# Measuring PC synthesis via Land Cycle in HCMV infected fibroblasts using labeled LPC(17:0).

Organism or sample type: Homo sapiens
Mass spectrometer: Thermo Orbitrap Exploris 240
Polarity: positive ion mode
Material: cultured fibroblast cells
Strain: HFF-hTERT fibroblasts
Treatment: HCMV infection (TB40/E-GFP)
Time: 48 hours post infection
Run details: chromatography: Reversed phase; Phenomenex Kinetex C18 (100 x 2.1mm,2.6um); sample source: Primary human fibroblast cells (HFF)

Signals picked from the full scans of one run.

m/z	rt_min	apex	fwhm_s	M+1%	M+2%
341.1747	15.57	3.4e4	20	-	-
474.3214	15.57	3.1e4	37	-	-
499.1834	15.59	3.3e4	58	-	-
979.8523	15.59	2.9e4	16	-	-
288.2896	15.60	3.2e4	100	-	-
518.4493	15.61	4.0e4	127	-	-
593.4661	15.61	3.4e4	28	-	-
372.3472	15.62	4.0e4	56	-	-
576.5201	15.62	3.3e4	36	-	-
457.1987	15.62	2.9e4	8	-	-
681.4837	15.64	3.8e4	25	-	-
435.2143	15.64	3.1e4	10	-	-
455.3772	15.64	2.6e4	7	-	-
722.5277	15.65	3.1e4	17	-	-
317.1722	15.65	2.6e4	16	-	-
284.1413	15.65	2.5e4	33	-	-
532.4647	15.65	2.4e4	8	-	-
556.4420	15.66	3.5e4	20	-	-
594.3599	15.66	2.8e4	18	-	-
438.3787	15.66	2.7e4	23	-	-
773.2750	15.66	2.5e4	4	-	-
853.7262	15.66	2.4e4	11	-	-
647.4585	15.67	3.7e4	35	-	-
627.2350	15.67	3.4e4	23	-	-
613.5151	15.67	3.3e4	74	-	-
468.1686	15.67	3.0e4	20	-	-
758.7237	15.67	2.8e4	4	-	-
331.2484	15.68	2.4e4	9	-	-
330.3367	15.69	3.0e4	28	-	-
420.8851	15.69	2.7e4	38	-	-
485.1588	15.70	2.6e4	23	-	-
486.2758	15.70	2.4e4	6	-	-
327.0781	15.71	2.5e4	4	-	-
741.6800	15.72	3.5e4	30	-	-
217.1071	15.72	2.5e4	14	-	-
499.4353	15.72	2.4e4	3	-	-
489.3034	15.73	3.0e4	4	-	-
645.5763	15.73	2.7e4	9	-	-
256.0461	15.73	2.5e4	3	-	-
659.4133	15.76	3.0e4	8	-	-
614.1803	15.76	3.0e4	35	-	-
763.2187	15.76	2.8e4	11	136	-
429.2400	15.76	2.7e4	16	-	-
954.8478	15.77	3.7e4	5	72	-
895.7582	15.77	3.5e4	118	-	-
852.7982	15.77	3.0e4	10	-	-
281.0510	15.77	2.9e4	26	-	-
796.7389	15.77	2.9e4	6	-	-
658.5885	15.77	2.8e4	5	-	-
536.3370	15.78	5.4e4	8	-	-
548.3945	15.78	4.2e4	17	-	-
225.0429	15.78	4.1e4	183	-	-
685.4358	15.78	4.0e4	127	-	-
464.3004	15.78	3.4e4	9	-	-
979.8522	15.78	2.6e4	6	-	-
457.1989	15.78	2.4e4	7	-	-
498.3844	15.79	3.8e4	55	-	-
428.2795	15.79	3.3e4	14	-	-
878.7290	15.79	3.1e4	5	-	-
486.3023	15.79	2.7e4	4	-	-
704.5883	15.79	2.6e4	5	-	-
532.4645	15.79	2.5e4	6	-	-
321.2635	15.79	2.5e4	4	-	-
540.3313	15.79	2.4e4	3	-	-
461.2897	15.79	2.4e4	6	-	-
495.2716	15.81	4.3e4	70	-	-
675.5087	15.81	3.2e4	9	-	-
288.2897	15.81	3.0e4	9	-	-
474.0713	15.81	2.4e4	3	-	-
744.7081	15.82	3.0e4	26	-	-
279.2487	15.82	3.0e4	4	-	-
236.1726	15.82	3.0e4	40	-	-
534.3427	15.82	2.7e4	9	-	-
425.1362	15.82	2.4e4	5	-	-
504.3127	15.83	2.8e4	34	-	-
459.1908	15.83	2.5e4	5	-	-
505.1984	15.86	3.0e4	15	-	-
313.2737	15.86	2.7e4	15	-	-
474.3214	15.88	3.2e4	20	-	-
480.3226	15.89	3.5e4	35	-	-
786.4941	15.89	3.3e4	5	-	-
517.3350	15.89	2.9e4	16	-	-
878.7293	15.90	2.6e4	6	-	-
600.4681	15.90	2.5e4	8	-	-
784.7301	15.90	2.4e4	10	-	-
880.7447	15.91	3.9e4	66	-	-
329.1939	15.91	3.2e4	76	-	-
512.3371	15.91	2.9e4	20	-	-
659.4483	15.91	2.7e4	6	-	-
940.8321	15.91	2.6e4	11	-	-
641.5466	15.91	2.5e4	6	-	-
658.5890	15.92	3.0e4	12	-	-
556.4419	15.92	2.8e4	25	-	-
763.7292	15.92	2.4e4	3	-	-
341.1747	15.93	4.3e4	52	-	-
766.5810	15.94	4.9e4	9	-	-
576.4176	15.94	3.8e4	28	-	-
279.2487	15.94	3.5e4	11	-	-
705.5188	15.94	3.4e4	6	-	-
947.8833	15.94	3.2e4	11	-	-
436.2332	15.95	3.4e4	28	-	-
661.4926	15.95	3.1e4	25	-	-
532.4646	15.95	2.7e4	11	-	-
560.4963	15.95	2.7e4	13	-	-
321.2635	15.95	2.6e4	11	-	-
555.3508	15.95	2.6e4	9	-	-
280.1624	15.97	3.9e4	55	-	-
585.4835	15.97	3.3e4	26	-	-
493.2579	15.97	3.0e4	38	-	-
855.7414	15.97	2.5e4	4	-	-
305.2686	15.98	3.1e4	8	-	-
658.5098	15.98	2.9e4	8	-	-
459.1908	15.98	2.4e4	8	-	-
966.8488	15.99	3.8e4	12	-	-
748.5415	15.99	2.9e4	14	-	-
261.1485	15.99	2.9e4	27	-	-
920.8626	15.99	2.6e4	8	-	-
839.7889	15.99	2.6e4	6	-	-
907.8520	15.99	2.4e4	8	-	-
635.4650	15.99	2.4e4	5	-	-
836.2380	16.00	3.4e4	10	-	-
489.3026	16.00	3.0e4	6	-	-
420.2467	16.01	3.3e4	18	-	-
878.7293	16.02	3.4e4	6	-	-
675.5082	16.02	3.4e4	23	-	-
603.1399	16.02	3.1e4	25	-	-
908.2587	16.03	3.6e4	51	-	-
666.3119	16.03	2.4e4	18	-	-
681.4839	16.04	3.2e4	5	-	-
576.5200	16.06	3.7e4	27	-	-
341.3050	16.06	3.6e4	33	-	-
499.4033	16.06	3.3e4	9	-	-
450.2127	16.06	3.1e4	19	-	-
533.3667	16.06	2.9e4	7	-	-
627.2346	16.06	2.9e4	40	-	-
979.8526	16.06	2.8e4	9	-	-
461.2896	16.07	3.3e4	8	-	-
217.1071	16.07	3.0e4	13	-	-
492.3323	16.07	2.7e4	6	-	-
517.1418	16.07	2.5e4	4	-	-
439.1886	16.08	3.6e4	55	-	-
379.1308	16.08	3.3e4	13	-	-
758.7238	16.08	2.7e4	8	-	-
502.3165	16.08	2.5e4	6	-	-
512.3371	16.10	3.4e4	6	-	-
425.2202	16.10	2.4e4	8	-	-
486.2758	16.11	3.2e4	28	-	-
276.1957	16.12	3.1e4	12	-	-
744.7080	16.14	3.1e4	13	-	-
907.2607	16.15	4.1e4	8	-	-
945.8676	16.15	3.7e4	25	-	-
763.7291	16.15	3.5e4	11	-	-
645.5755	16.15	2.4e4	4	-	-
613.5150	16.16	3.5e4	28	-	-
557.2122	16.16	3.0e4	16	-	-
602.5261	16.16	2.9e4	10	-	-
461.2896	16.16	2.8e4	6	-	-
647.2979	16.16	2.7e4	11	-	-
256.0461	16.16	2.6e4	16	-	-
811.7580	16.17	5.1e4	84	-	-
954.8483	16.17	4.8e4	4	-	-
908.7758	16.17	4.7e4	18	69	-
741.6800	16.17	4.6e4	55	-	-
970.8789	16.17	4.6e4	21	-	-
943.8517	16.17	3.7e4	15	-	-
784.7292	16.17	3.3e4	5	-	-
969.8685	16.17	3.3e4	4	-	-
786.4943	16.17	3.2e4	11	-	-
508.3690	16.17	2.9e4	12	-	-
824.7695	16.17	2.9e4	8	-	-
288.2896	16.17	2.9e4	42	-	-
261.1487	16.17	2.8e4	6	-	-
936.8914	16.17	2.7e4	18	-	-
852.7990	16.17	2.5e4	23	-	-
621.4972	16.17	2.5e4	11	-	-
371.1628	16.17	2.4e4	6	-	-
408.2381	16.18	3.2e4	14	-	-
855.7404	16.18	2.6e4	6	-	-
674.6299	16.18	2.6e4	7	-	-
313.2738	16.19	2.6e4	6	-	-
236.1726	16.19	2.6e4	13	-	-
295.9565	16.19	2.4e4	8	-	-
536.3371	16.20	4.5e4	28	-	-
463.2802	16.20	3.4e4	8	-	-
522.3696	16.20	3.2e4	57	-	-
441.3614	16.20	2.5e4	8	-	-
507.3150	16.20	2.5e4	3	-	-
517.3353	16.20	2.5e4	6	-	-
512.4156	16.22	2.9e4	25	-	-
930.8475	16.23	2.6e4	5	-	-
317.1724	16.24	3.0e4	14	-	-
666.5723	16.24	2.4e4	4	-	-
704.5887	16.25	3.3e4	4	-	-
366.3215	16.25	3.1e4	18	-	-
544.4570	16.25	2.6e4	4	-	-
721.4142	16.25	2.5e4	9	-	-
665.4603	16.27	4.7e4	149	-	-
920.8631	16.27	3.6e4	6	-	-
468.1687	16.27	3.0e4	40	-	-
378.2182	16.27	2.9e4	46	-	-
